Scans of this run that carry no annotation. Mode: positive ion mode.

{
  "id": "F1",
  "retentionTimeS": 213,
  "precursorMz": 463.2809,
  "data": [[144.0816,29],[280.0869,30],[282.1069,25],[289.1003,28],[291.0438,27],[335.1630,25],[377.1165,26],[448.2188,26],[461.2401,33],[463.2846,100]]
}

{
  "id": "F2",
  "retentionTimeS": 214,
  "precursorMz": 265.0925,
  "data": [[130.9994,100],[147.1117,78],[151.0728,100],[173.1001,100],[188.0536,81],[189.0270,97],[229.0581,89],[237.1240,94],[249.1299,89],[255.1517,86]]
}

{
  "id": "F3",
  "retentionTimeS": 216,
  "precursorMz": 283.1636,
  "data": [[107.0492,100],[107.0669,17],[108.0521,15],[111.0808,15],[149.0990,19],[185.1157,16],[187.1262,11],[189.1302,28],[265.0872,13],[283.1635,42]]
}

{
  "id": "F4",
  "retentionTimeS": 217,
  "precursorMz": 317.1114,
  "data": [[87.0432,100],[107.0507,81],[145.0178,54],[146.0220,54],[150.0489,57],[168.9825,60],[177.0004,83],[231.0173,86],[251.1618,57],[299.1206,57]]
}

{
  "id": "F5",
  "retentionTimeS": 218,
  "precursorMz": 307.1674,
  "data": [[107.0497,100],[121.0397,76],[131.0518,73],[145.0994,69],[159.0799,58],[166.1212,69],[173.0975,78],[251.2004,69],[267.1420,91],[290.1425,78]]
}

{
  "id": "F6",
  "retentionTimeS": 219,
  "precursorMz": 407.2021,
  "data": [[125.0623,28],[181.0550,26],[249.1435,26],[251.1301,42],[361.2116,29],[375.2049,26],[389.1968,40],[394.1232,25],[405.1848,38],[407.2005,100]]
}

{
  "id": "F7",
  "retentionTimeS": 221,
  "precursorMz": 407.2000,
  "data": [[123.0408,86],[151.0412,81],[205.0844,81],[205.1157,94],[234.0311,100],[237.1612,86],[249.1304,83],[259.1727,83],[327.1474,94],[394.1040,97]]
}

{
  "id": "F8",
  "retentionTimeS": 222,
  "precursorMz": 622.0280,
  "data": [[179.0591,24],[184.0716,19],[223.9603,19],[285.9435,20],[287.9473,18],[352.7351,22],[455.9940,18],[524.5189,18],[540.0065,37],[622.0316,100]]
}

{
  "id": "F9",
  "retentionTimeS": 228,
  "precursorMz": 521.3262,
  "data": [[95.0856,12],[143.1058,11],[164.1177,14],[183.1164,12],[187.0801,14],[255.1107,12],[261.1803,12],[349.1722,13],[519.3011,13],[521.3274,100]]
}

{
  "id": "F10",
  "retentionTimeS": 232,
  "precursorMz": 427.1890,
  "data": [[187.1561,15],[195.0652,14],[225.1104,100],[269.0624,16],[302.1936,18],[307.1435,16],[340.1507,15],[399.2237,16],[425.2147,42],[427.1909,63]]
}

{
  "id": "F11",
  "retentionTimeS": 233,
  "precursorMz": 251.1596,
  "data": [[117.0936,11],[121.0988,9],[155.0517,9],[166.9847,9],[177.1665,9],[208.9781,10],[233.1085,12],[233.1511,11],[234.1557,9],[251.1603,100]]
}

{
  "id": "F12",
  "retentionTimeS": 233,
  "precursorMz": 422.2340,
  "data": [[111.0724,74],[209.0747,84],[224.0702,84],[248.0319,87],[279.1512,82],[344.1217,76],[351.2382,79],[385.2126,100],[388.2073,79],[403.2550,76]]
}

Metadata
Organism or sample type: Homo sapiens
Instrument: maXis
Study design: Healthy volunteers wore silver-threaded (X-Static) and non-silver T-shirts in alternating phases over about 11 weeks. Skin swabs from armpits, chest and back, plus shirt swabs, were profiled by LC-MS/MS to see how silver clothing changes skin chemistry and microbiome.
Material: skin swab, upper back
Time: Week 3
Clinical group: healthy
Method: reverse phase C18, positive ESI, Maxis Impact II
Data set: Lululemon clothes study
